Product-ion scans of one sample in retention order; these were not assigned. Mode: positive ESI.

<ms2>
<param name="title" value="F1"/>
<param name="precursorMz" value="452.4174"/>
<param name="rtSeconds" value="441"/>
<peak_mz>133.086 177.112 221.137 239.149 285.279 329.303 369.295 435.368 436.372 437.372</peak_mz>
<int>152 104 67 417 93 49 42 1000 246 71</int>
</ms2>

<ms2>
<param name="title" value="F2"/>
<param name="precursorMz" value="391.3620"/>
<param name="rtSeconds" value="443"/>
<peak_mz>107.069 127.151 133.087 141.163 151.099 177.113 195.122 196.126 224.159 285.278</peak_mz>
<int>134 112 517 91 172 321 1000 86 77 129</int>
</ms2>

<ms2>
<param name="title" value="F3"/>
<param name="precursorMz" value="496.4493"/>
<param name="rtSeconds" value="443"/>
<peak_mz>125.982 133.086 239.152 283.174 286.282 336.168 443.353 479.397 480.398 493.356</peak_mz>
<int>112 197 100 137 108 165 104 1000 494 161</int>
</ms2>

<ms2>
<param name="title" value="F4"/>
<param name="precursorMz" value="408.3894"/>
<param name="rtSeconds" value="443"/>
<peak_mz>133.085 151.096 177.112 195.123 285.279 391.342 392.345</peak_mz>
<int>158 43 93 395 94 1000 258</int>
</ms2>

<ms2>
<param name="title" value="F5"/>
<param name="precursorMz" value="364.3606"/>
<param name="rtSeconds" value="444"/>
<peak_mz>133.085 151.097 152.100 197.226 285.278 347.315 348.318</peak_mz>
<int>241 1000 40 82 46 723 142</int>
</ms2>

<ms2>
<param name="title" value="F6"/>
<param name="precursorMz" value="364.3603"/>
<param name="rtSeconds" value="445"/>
<peak_mz>107.040 133.086 151.096 152.099 163.074 165.085 243.095 285.279 347.313 348.316</peak_mz>
<int>101 381 930 222 101 101 113 125 1000 140</int>
</ms2>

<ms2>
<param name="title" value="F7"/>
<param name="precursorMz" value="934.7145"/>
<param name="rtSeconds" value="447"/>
<peak_mz>107.086 117.091 187.153 227.121 254.029 283.263 284.265 285.267 481.278 917.654</peak_mz>
<int>64 66 64 62 64 1000 142 66 107 109</int>
</ms2>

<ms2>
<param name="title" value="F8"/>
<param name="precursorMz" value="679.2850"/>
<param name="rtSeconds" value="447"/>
<peak_mz>131.083 137.133 337.105 338.108 339.116 365.137 366.139 675.454 676.498 677.553</peak_mz>
<int>68 46 600 82 66 1000 398 52 73 61</int>
</ms2>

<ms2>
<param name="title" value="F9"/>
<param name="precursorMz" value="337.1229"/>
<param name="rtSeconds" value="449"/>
<peak_mz>82.981 99.033 118.078 126.977 127.145 237.179 275.269 325.203 327.206 335.214</peak_mz>
<int>774 710 645 710 645 1000 807 710 710 678</int>
</ms2>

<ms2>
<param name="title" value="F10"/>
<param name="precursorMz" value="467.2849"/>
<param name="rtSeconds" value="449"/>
<peak_mz>138.093 144.078 223.115 229.145 232.947 255.931 293.213 300.145 306.854 465.318</peak_mz>
<int>781 1000 750 750 781 750 812 750 781 875</int>
</ms2>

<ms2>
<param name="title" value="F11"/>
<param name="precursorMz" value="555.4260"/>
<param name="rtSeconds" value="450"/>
<peak_mz>309.279 310.281 473.325 537.435 546.886 547.388 547.891 549.362 549.860 553.270</peak_mz>
<int>1000 254 166 166 349 472 156 219 178 251</int>
</ms2>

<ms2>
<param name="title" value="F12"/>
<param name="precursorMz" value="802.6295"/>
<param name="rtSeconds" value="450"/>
<peak_mz>283.264 284.267 517.156 785.565 787.557</peak_mz>
<int>1000 134 44 103 41</int>
</ms2>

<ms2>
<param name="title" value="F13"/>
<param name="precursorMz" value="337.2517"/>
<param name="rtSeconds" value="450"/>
<peak_mz>117.069 149.021 151.104 163.111 211.964 225.098 255.032 261.136 261.251 322.234</peak_mz>
<int>846 1000 769 885 731 885 808 769 731 769</int>
</ms2>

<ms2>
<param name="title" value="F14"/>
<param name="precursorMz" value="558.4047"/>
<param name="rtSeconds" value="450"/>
<peak_mz>121.100 309.277 310.283 439.344 546.886 547.379 549.354 555.399 555.899 556.398</peak_mz>
<int>104 1000 152 191 176 206 197 340 501 391</int>
</ms2>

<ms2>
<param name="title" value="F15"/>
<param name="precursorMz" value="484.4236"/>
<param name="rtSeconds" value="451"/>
<peak_mz>126.093 138.093 141.117 156.107 430.367 436.379 448.380 466.388 467.389 468.384</peak_mz>
<int>190 332 209 153 202 149 287 1000 474 153</int>
</ms2>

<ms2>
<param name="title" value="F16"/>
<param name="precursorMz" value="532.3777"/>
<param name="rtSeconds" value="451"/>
<peak_mz>133.085 221.141 247.243 309.279 310.281 435.367 436.374 452.394 453.394 527.347</peak_mz>
<int>123 68 55 1000 195 346 75 193 68 58</int>
</ms2>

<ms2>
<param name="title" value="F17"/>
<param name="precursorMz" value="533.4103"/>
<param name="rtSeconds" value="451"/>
<peak_mz>309.279 310.284 435.369 452.396 453.395 457.350 524.872 525.375 527.351 527.849</peak_mz>
<int>1000 238 232 816 256 967 313 267 176 128</int>
</ms2>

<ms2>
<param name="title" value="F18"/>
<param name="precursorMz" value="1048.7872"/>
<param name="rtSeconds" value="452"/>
<peak_mz>95.086 215.140 251.041 283.166 309.279 310.286 457.339 523.369 559.287 560.297</peak_mz>
<int>123 127 123 160 1000 307 203 137 500 274</int>
</ms2>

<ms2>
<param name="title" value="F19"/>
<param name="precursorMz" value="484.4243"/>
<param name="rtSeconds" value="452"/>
<peak_mz>138.090 141.114 326.725 430.362 436.368 448.377 466.387 467.395 468.394 481.343</peak_mz>
<int>164 164 121 133 148 219 1000 297 184 215</int>
</ms2>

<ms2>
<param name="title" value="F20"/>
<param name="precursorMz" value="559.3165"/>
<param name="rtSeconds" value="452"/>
<peak_mz>135.117 142.937 161.066 272.183 287.161 365.139 455.329 479.329 479.393 556.447</peak_mz>
<int>490 660 471 490 490 547 490 717 1000 528</int>
</ms2>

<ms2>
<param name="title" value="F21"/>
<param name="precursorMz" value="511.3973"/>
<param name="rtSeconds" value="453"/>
<peak_mz>133.086 165.161 265.249 309.279 310.280 502.861 503.357 503.865 505.335 509.337</peak_mz>
<int>124 130 130 1000 297 288 322 158 526 173</int>
</ms2>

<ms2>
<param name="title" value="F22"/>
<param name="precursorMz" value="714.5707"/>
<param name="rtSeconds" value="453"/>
<peak_mz>221.137 265.162 283.263 284.267 697.507 702.999 703.494 711.504 712.001 712.517</peak_mz>
<int>69 72 1000 297 202 98 120 154 221 102</int>
</ms2>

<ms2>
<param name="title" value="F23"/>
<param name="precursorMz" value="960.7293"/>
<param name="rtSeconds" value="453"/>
<peak_mz>133.086 309.278 310.282 943.650</peak_mz>
<int>47 1000 161 90</int>
</ms2>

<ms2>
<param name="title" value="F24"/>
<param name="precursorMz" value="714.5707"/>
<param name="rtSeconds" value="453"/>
<peak_mz>133.087 283.264 284.269 295.685 697.508 699.479 711.501 712.006 712.505 713.014</peak_mz>
<int>192 1000 229 123 327 103 356 501 211 130</int>
</ms2>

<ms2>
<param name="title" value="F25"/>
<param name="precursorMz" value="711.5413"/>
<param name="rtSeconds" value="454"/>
<peak_mz>133.085 177.114 283.264 284.269 365.135 366.140 367.149 708.432 708.479 709.455</peak_mz>
<int>159 91 1000 140 511 475 117 74 93 76</int>
</ms2>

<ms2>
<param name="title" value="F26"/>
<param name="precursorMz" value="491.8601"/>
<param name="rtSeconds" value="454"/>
<peak_mz>123.122 262.133 309.279 310.280 439.358 455.337 483.324 483.820 489.354 489.854</peak_mz>
<int>150 150 1000 210 150 150 577 172 266 154</int>
</ms2>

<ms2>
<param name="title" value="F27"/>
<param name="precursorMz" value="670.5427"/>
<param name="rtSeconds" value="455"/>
<peak_mz>133.088 137.135 177.111 221.135 283.263 284.267 653.482 654.475 655.498 659.471</peak_mz>
<int>73 64 128 101 1000 206 212 107 73 78</int>
</ms2>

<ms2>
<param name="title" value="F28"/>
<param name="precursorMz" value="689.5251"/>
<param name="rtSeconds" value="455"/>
<peak_mz>133.085 177.111 302.025 317.177 337.106 365.136 680.963 686.542 687.443 687.547</peak_mz>
<int>228 228 148 168 144 490 297 1000 257 762</int>
</ms2>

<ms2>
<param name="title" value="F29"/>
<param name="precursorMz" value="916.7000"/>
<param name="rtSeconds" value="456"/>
<peak_mz>175.988 309.277 310.281 311.289 321.929 341.935 545.950 565.957 677.980 789.986</peak_mz>
<int>85 1000 258 85 105 118 138 99 103 407</int>
</ms2>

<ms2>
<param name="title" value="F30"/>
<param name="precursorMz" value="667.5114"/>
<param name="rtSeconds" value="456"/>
<peak_mz>117.090 133.086 177.111 283.263 325.199 365.133 584.464 589.433 659.469 659.967</peak_mz>
<int>500 783 424 380 500 663 576 1000 402 522</int>
</ms2>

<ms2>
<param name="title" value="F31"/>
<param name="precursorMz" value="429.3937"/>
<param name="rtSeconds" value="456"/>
<peak_mz>105.068 299.234 327.271 383.367 393.350 411.364 412.365 413.377 427.241 427.353</peak_mz>
<int>454 320 423 392 804 1000 536 340 464 546</int>
</ms2>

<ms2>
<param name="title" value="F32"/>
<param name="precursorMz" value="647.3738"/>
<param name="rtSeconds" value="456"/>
<peak_mz>133.086 177.113 239.085 313.305 337.105 527.394 528.399 636.949 643.511 645.463</peak_mz>
<int>427 390 326 266 698 1000 252 349 266 757</int>
</ms2>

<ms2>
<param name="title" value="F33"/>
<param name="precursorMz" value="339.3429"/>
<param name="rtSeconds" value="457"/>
<peak_mz>109.101 135.114 163.076 167.141 195.171 303.305 304.307 321.314 322.318 337.105</peak_mz>
<int>68 105 93 93 90 185 73 141 68 1000</int>
</ms2>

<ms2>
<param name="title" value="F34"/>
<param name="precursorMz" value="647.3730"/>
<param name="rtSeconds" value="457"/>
<peak_mz>133.087 142.937 239.087 265.104 337.105 527.390 528.398 636.953 637.453 645.465</peak_mz>
<int>200 275 358 216 282 1000 329 294 234 510</int>
</ms2>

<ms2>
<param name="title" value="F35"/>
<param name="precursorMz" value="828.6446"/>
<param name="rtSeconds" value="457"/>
<peak_mz>309.280 310.282 311.287 811.573 812.576</peak_mz>
<int>1000 181 45 161 82</int>
</ms2>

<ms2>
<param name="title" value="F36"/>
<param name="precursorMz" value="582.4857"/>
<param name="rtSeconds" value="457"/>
<peak_mz>283.263 284.267 327.194 357.185 501.378 502.386 565.431 566.437 567.441 580.438</peak_mz>
<int>1000 235 76 78 121 119 406 132 116 78</int>
</ms2>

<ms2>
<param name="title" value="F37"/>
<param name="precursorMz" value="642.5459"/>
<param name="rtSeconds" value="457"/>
<peak_mz>133.086 177.115 195.062 313.313 524.829 527.391 625.489 626.499 636.947 637.458</peak_mz>
<int>615 633 440 559 514 550 505 477 459 1000</int>
</ms2>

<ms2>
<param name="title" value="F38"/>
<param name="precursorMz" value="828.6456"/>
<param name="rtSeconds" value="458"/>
<peak_mz>109.102 115.110 173.152 174.157 231.197 289.242 309.279 310.282 368.203 811.570</peak_mz>
<int>51 121 209 56 136 53 1000 154 52 120</int>
</ms2>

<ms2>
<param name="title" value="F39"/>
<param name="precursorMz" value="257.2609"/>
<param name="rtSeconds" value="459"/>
<peak_mz>101.061 103.075 111.079 117.091 121.101 145.123 159.142 173.154 187.168 219.210</peak_mz>
<int>333 1000 333 493 507 427 474 313 360 413</int>
</ms2>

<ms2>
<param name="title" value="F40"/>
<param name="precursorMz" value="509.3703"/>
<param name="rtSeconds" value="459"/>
<peak_mz>125.095 161.129 195.096 239.239 283.174 460.297 493.412 506.341 507.328 507.370</peak_mz>
<int>319 262 269 539 489 312 1000 234 468 482</int>
</ms2>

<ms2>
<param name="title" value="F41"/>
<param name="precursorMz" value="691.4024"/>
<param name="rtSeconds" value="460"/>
<peak_mz>265.103 287.148 391.276 571.417 572.425 573.426 587.414 590.437 591.433 689.470</peak_mz>
<int>122 112 132 1000 373 93 134 173 127 134</int>
</ms2>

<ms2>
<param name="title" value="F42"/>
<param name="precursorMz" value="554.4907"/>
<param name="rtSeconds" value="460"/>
<peak_mz>133.085 177.113 221.143 327.204 328.202 343.323 537.434 538.434 539.445 551.402</peak_mz>
<int>98 161 125 204 93 93 1000 395 134 112</int>
</ms2>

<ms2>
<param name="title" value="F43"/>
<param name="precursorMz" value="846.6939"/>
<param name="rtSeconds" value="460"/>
<peak_mz>115.108 164.159 173.155 231.193 288.075 293.213 405.331 463.346 765.543 829.622</peak_mz>
<int>427 281 656 1000 281 260 438 375 729 552</int>
</ms2>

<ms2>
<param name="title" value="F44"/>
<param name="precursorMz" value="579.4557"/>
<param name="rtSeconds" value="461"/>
<peak_mz>133.087 177.113 221.146 485.370 570.915 571.414 571.920 573.389 576.429 577.409</peak_mz>
<int>313 183 154 163 1000 707 308 255 159 303</int>
</ms2>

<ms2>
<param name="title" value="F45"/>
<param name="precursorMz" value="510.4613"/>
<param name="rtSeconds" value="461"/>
<peak_mz>133.086 177.110 211.243 221.141 255.269 283.175 299.296 493.409 494.411 495.417</peak_mz>
<int>120 159 101 102 62 253 67 1000 278 62</int>
</ms2>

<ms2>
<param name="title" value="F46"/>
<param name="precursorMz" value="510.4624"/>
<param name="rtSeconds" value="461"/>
<peak_mz>133.085 177.111 255.266 283.175 284.177 299.296 343.317 493.410 494.413 495.415</peak_mz>
<int>283 191 60 197 47 143 94 1000 272 76</int>
</ms2>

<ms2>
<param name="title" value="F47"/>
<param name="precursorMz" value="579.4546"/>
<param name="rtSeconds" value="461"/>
<peak_mz>133.085 267.127 442.310 570.912 571.414 571.912 573.892 577.335 577.404 577.867</peak_mz>
<int>404 362 447 1000 734 415 415 319 905 372</int>
</ms2>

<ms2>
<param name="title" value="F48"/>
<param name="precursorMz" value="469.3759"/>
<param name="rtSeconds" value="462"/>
<peak_mz>119.084 133.085 177.110 239.151 240.153 299.295 449.383 450.387 453.336 467.336</peak_mz>
<int>124 280 156 522 177 148 1000 675 195 115</int>
</ms2>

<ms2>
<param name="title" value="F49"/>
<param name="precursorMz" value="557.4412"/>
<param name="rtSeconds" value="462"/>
<peak_mz>133.085 301.167 313.275 371.102 372.102 377.218 548.901 549.402 551.378 551.877</peak_mz>
<int>491 214 263 290 411 277 1000 839 263 237</int>
</ms2>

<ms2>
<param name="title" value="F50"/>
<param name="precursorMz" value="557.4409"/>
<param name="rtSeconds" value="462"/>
<peak_mz>102.070 133.087 295.687 371.098 437.271 548.902 549.401 549.904 551.373 551.872</peak_mz>
<int>186 160 186 224 152 1000 277 224 182 156</int>
</ms2>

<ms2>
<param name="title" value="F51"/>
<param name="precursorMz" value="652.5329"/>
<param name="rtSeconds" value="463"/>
<peak_mz>109.101 177.113 309.279 310.283 311.293 337.105 338.107 415.231 635.472 636.477</peak_mz>
<int>50 46 1000 242 79 496 99 48 452 190</int>
</ms2>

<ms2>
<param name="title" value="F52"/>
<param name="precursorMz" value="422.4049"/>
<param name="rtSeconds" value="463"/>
<peak_mz>107.071 133.086 177.114 195.122 196.127 211.242 405.357 406.361 407.359</peak_mz>
<int>42 166 85 521 68 43 1000 360 49</int>
</ms2>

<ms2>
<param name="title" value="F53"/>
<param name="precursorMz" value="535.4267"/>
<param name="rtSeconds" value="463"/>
<peak_mz>133.084 177.114 414.754 493.324 518.375 526.887 527.385 527.891 529.359 530.371</peak_mz>
<int>222 112 112 135 126 1000 627 225 390 124</int>
</ms2>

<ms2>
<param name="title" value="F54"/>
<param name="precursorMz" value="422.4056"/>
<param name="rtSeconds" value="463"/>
<peak_mz>133.086 177.111 195.123 196.126 299.296 405.357 406.362</peak_mz>
<int>130 79 385 61 47 1000 202</int>
</ms2>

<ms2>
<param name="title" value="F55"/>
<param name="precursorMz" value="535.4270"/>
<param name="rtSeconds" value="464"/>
<peak_mz>120.083 133.084 279.238 363.786 526.888 527.387 527.894 529.363 529.865 530.366</peak_mz>
<int>118 198 103 103 1000 889 359 267 275 141</int>
</ms2>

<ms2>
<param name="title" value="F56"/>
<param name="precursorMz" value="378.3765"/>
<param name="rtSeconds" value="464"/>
<peak_mz>133.085 141.163 151.097 152.101 211.240 299.294 337.100 361.330 362.333 363.334</peak_mz>
<int>184 57 1000 85 81 62 65 602 155 72</int>
</ms2>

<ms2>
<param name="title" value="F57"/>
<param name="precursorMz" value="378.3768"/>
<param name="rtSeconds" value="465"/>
<peak_mz>107.070 133.086 151.096 155.181 241.076 337.105 337.167 354.195 357.191 361.331</peak_mz>
<int>102 191 1000 80 100 76 87 85 207 593</int>
</ms2>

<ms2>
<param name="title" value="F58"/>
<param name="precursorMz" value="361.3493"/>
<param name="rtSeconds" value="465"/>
<peak_mz>105.034 106.037 151.095 163.076 164.078 339.222 341.304</peak_mz>
<int>396 45 59 1000 218 40 53</int>
</ms2>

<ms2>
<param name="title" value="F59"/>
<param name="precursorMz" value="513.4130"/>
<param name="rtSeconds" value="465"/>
<peak_mz>177.091 245.139 313.267 325.276 481.361 495.362 504.872 505.375 505.880 507.355</peak_mz>
<int>216 205 228 211 298 251 1000 596 269 631</int>
</ms2>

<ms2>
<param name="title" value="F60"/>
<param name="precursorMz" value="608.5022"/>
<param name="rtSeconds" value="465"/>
<peak_mz>177.114 309.279 310.281 339.219 353.307 523.364 575.459 591.444 592.455 605.431</peak_mz>
<int>125 1000 117 121 144 125 129 311 250 167</int>
</ms2>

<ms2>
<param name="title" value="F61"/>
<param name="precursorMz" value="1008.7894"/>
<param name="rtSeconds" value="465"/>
<peak_mz>341.207 344.188 345.173 441.220 523.351 753.406 991.700 1005.742 1006.456 1006.751</peak_mz>
<int>564 436 403 807 1000 403 403 403 484 403</int>
</ms2>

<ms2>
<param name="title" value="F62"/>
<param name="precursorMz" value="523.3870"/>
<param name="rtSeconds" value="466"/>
<peak_mz>95.085 109.103 211.094 245.136 267.116 309.279 310.279 315.271 508.365 521.349</peak_mz>
<int>167 176 480 154 154 615 163 167 149 1000</int>
</ms2>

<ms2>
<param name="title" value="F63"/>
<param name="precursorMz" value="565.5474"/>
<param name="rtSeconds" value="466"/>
<peak_mz>247.243 265.252 266.256 283.261 309.280 310.282 529.497 530.499 547.419 547.510</peak_mz>
<int>299 1000 305 611 803 275 313 189 203 366</int>
</ms2>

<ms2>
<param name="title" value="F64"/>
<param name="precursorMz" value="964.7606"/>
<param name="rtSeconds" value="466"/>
<peak_mz>133.085 339.285 383.304 420.245 441.226 441.328 463.346 505.579 523.363 947.696</peak_mz>
<int>540 283 319 257 655 327 266 257 1000 495</int>
</ms2>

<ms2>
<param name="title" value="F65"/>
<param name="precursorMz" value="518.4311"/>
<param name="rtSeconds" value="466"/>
<peak_mz>227.128 228.132 245.138 309.279 310.283 313.274 314.277 483.367 484.371 503.396</peak_mz>
<int>493 164 1000 651 261 889 249 854 255 308</int>
</ms2>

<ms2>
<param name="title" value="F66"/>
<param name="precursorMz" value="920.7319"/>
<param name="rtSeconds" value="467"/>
<peak_mz>247.932 321.928 411.936 453.946 565.958 657.970 677.973 789.990 903.659 904.667</peak_mz>
<int>246 299 234 357 664 311 689 1000 255 255</int>
</ms2>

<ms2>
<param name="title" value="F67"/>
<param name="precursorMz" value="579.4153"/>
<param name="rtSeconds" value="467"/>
<peak_mz>123.084 141.116 229.144 293.295 314.228 317.107 413.230 535.358 542.410 577.399</peak_mz>
<int>628 714 1000 657 714 800 657 743 657 885</int>
</ms2>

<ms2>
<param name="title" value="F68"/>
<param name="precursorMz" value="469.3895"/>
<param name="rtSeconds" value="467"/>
<peak_mz>348.719 351.200 452.340 460.851 461.350 463.325 463.828 464.329 466.322 467.342</peak_mz>
<int>240 230 162 972 396 1000 300 138 127 152</int>
</ms2>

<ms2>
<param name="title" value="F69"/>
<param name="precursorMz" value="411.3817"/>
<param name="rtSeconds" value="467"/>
<peak_mz>105.070 117.082 128.985 142.078 159.003 183.009 228.195 267.266 288.189 396.419</peak_mz>
<int>444 556 444 426 500 444 444 426 537 1000</int>
</ms2>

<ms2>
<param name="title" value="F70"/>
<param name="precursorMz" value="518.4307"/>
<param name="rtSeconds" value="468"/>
<peak_mz>227.128 228.130 243.124 245.139 246.137 313.274 314.276 481.354 483.366 484.370</peak_mz>
<int>613 188 111 1000 117 580 157 81 327 87</int>
</ms2>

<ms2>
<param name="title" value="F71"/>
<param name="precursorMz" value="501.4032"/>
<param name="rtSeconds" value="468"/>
<peak_mz>227.128 228.129 245.138 246.140 247.144 313.273 314.279 483.367 484.370 485.372</peak_mz>
<int>724 133 887 244 103 1000 237 687 205 202</int>
</ms2>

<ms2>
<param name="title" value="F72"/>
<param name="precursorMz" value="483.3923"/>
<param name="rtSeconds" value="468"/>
<peak_mz>183.998 189.112 227.129 229.139 245.044 271.259 299.239 325.280 463.816 481.354</peak_mz>
<int>184 224 352 192 192 208 184 272 192 1000</int>
</ms2>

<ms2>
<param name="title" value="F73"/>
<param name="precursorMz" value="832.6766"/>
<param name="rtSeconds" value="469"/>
<peak_mz>117.091 133.085 397.249 490.348 521.343 523.361 595.482 815.605 816.609 817.621</peak_mz>
<int>187 413 152 143 217 252 165 1000 235 226</int>
</ms2>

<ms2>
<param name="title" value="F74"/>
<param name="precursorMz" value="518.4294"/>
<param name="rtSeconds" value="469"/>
<peak_mz>125.098 227.129 243.123 245.138 313.273 314.279 481.353 482.357 483.367 484.371</peak_mz>
<int>188 584 259 589 457 146 470 248 1000 279</int>
</ms2>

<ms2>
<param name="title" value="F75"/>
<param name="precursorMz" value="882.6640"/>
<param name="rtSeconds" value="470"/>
<peak_mz>127.071 177.116 189.043 232.059 233.160 321.202 662.996 878.573 878.666 879.672</peak_mz>
<int>643 571 571 619 571 571 643 643 1000 738</int>
</ms2>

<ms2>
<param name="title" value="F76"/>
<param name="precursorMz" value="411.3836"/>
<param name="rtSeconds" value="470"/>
<peak_mz>119.089 141.070 179.104 251.176 257.195 279.152 375.327 394.333 396.412 409.297</peak_mz>
<int>574 681 574 574 660 596 1000 681 681 638</int>
</ms2>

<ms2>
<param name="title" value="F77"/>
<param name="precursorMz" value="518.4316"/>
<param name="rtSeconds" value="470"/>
<peak_mz>125.095 171.102 227.128 228.131 245.137 246.142 313.273 481.352 483.369 484.372</peak_mz>
<int>119 73 530 115 412 66 326 86 1000 351</int>
</ms2>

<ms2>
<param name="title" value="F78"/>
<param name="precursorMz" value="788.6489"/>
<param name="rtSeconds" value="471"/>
<peak_mz>133.087 184.071 221.139 353.222 357.337 358.343 365.137 381.301 771.585 772.586</peak_mz>
<int>588 136 150 140 154 136 273 150 1000 944</int>
</ms2>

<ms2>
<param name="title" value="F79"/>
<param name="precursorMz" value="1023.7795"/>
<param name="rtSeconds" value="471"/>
<peak_mz>178.120 483.362 521.356 522.341 523.362 524.367 525.365 549.381 580.422 1020.745</peak_mz>
<int>48 65 102 50 1000 388 89 69 50 63</int>
</ms2>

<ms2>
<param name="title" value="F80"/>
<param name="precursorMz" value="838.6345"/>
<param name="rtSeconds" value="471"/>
<peak_mz>120.081 143.115 183.104 221.151 365.137 395.378 447.343 523.362 834.647 836.523</peak_mz>
<int>248 277 248 287 792 277 267 1000 743 287</int>
</ms2>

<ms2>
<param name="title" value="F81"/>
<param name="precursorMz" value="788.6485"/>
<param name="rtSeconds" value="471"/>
<peak_mz>133.085 177.114 221.139 265.165 313.309 357.336 366.136 771.582 772.586 773.585</peak_mz>
<int>355 158 131 140 247 96 125 1000 709 174</int>
</ms2>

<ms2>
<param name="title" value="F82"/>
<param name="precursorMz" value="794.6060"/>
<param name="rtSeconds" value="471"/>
<peak_mz>140.078 221.136 252.132 366.149 476.343 773.592 774.580 790.616 791.618 792.619</peak_mz>
<int>179 200 179 264 193 214 214 1000 793 207</int>
</ms2>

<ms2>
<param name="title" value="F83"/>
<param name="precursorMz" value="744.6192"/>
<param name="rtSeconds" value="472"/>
<peak_mz>133.084 177.113 269.279 309.192 314.308 397.244 503.306 727.555 728.559 729.556</peak_mz>
<int>212 193 153 171 122 159 125 1000 511 202</int>
</ms2>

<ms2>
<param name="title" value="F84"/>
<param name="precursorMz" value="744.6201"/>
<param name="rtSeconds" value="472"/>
<peak_mz>133.087 177.113 221.139 265.159 313.309 357.336 503.305 727.557 728.560 729.562</peak_mz>
<int>280 155 122 84 108 139 109 1000 410 109</int>
</ms2>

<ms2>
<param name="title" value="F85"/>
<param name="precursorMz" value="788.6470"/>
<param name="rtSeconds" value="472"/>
<peak_mz>133.088 171.200 221.133 262.129 449.322 450.329 599.443 771.586 772.589 786.543</peak_mz>
<int>349 229 266 248 982 330 239 1000 881 239</int>
</ms2>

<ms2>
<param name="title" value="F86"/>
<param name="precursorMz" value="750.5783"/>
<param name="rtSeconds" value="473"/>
<peak_mz>309.279 338.352 365.131 421.368 729.569 730.571 732.112 746.586 747.593 748.501</peak_mz>
<int>189 147 189 198 226 189 138 1000 604 198</int>
</ms2>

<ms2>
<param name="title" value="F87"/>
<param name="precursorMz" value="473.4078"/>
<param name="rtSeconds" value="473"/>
<peak_mz>97.099 217.143 222.231 239.234 313.275 314.279 413.384 455.372 456.376 457.376</peak_mz>
<int>58 231 70 238 438 58 64 1000 295 165</int>
</ms2>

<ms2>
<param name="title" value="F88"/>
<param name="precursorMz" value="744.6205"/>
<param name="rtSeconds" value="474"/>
<peak_mz>133.086 177.113 221.135 265.169 313.309 357.338 503.309 727.557 728.562 729.557</peak_mz>
<int>241 160 128 99 327 190 99 1000 390 174</int>
</ms2>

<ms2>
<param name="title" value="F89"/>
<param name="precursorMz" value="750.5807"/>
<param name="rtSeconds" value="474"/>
<peak_mz>173.151 214.178 215.153 337.106 365.137 379.319 421.347 743.061 746.581 747.593</peak_mz>
<int>706 284 353 549 490 294 461 392 1000 716</int>
</ms2>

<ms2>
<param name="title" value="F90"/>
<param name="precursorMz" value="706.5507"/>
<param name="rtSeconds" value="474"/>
<peak_mz>133.087 134.088 365.136 366.138 685.530 702.565 703.568</peak_mz>
<int>48 46 1000 258 51 164 255</int>
</ms2>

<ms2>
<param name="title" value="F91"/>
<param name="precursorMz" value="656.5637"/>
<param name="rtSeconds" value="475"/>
<peak_mz>133.087 177.111 221.139 265.164 313.310 357.335 415.255 639.506 640.507 641.510</peak_mz>
<int>178 190 68 81 96 163 125 1000 478 146</int>
</ms2>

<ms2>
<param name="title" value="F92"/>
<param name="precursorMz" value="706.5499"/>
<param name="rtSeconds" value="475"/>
<peak_mz>227.127 329.252 365.136 366.139 587.402 702.561 703.459 703.564 704.565</peak_mz>
<int>48 49 1000 233 52 163 53 144 57</int>
</ms2>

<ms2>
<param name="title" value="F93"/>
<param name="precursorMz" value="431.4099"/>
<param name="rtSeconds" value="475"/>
<peak_mz>112.077 161.129 206.157 273.214 287.274 353.310 377.776 395.370 413.376 414.381</peak_mz>
<int>83 90 83 123 113 127 80 103 1000 370</int>
</ms2>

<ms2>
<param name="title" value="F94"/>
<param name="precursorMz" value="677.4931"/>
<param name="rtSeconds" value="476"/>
<peak_mz>149.065 183.117 283.257 325.180 337.106 365.136 366.139 673.476 675.445 675.515</peak_mz>
<int>79 73 76 76 464 1000 178 117 90 99</int>
</ms2>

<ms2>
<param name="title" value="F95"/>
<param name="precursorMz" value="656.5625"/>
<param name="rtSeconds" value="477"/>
<peak_mz>133.085 177.112 265.165 309.191 313.311 358.332 415.256 595.470 639.504 640.507</peak_mz>
<int>235 179 112 173 257 104 232 105 1000 396</int>
</ms2>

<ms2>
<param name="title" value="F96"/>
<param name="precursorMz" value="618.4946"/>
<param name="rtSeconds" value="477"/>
<peak_mz>337.102 598.491 615.408 615.509 616.423</peak_mz>
<int>427 659 500 1000 451</int>
</ms2>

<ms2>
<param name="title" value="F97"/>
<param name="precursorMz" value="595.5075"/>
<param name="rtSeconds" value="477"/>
<peak_mz>133.086 134.091 177.112 221.135 283.176 313.308 357.336 358.342 371.229 372.235</peak_mz>
<int>1000 458 988 435 530 613 857 512 690 327</int>
</ms2>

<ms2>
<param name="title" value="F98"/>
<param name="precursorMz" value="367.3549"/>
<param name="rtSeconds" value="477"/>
<peak_mz>105.070 133.101 145.102 159.118 199.145 213.160 241.196 255.213 259.244 365.136</peak_mz>
<int>46 97 96 49 53 55 57 46 43 1000</int>
</ms2>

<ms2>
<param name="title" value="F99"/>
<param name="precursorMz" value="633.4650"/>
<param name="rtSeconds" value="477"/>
<peak_mz>137.061 245.190 266.171 285.217 328.210 356.224 399.285 625.380 631.446 631.485</peak_mz>
<int>490 490 551 530 510 490 530 510 1000 612</int>
</ms2>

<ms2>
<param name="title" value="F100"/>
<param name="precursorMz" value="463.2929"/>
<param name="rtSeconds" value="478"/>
<peak_mz>133.105 155.143 170.124 171.137 186.132 362.335 383.312 384.314 386.317 445.373</peak_mz>
<int>49 45 53 49 49 65 1000 273 69 77</int>
</ms2>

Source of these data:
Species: Homo sapiens
Mass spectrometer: maXis
Preparation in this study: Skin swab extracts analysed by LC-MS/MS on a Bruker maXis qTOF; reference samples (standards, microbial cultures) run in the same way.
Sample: material: skin swab
Dataset: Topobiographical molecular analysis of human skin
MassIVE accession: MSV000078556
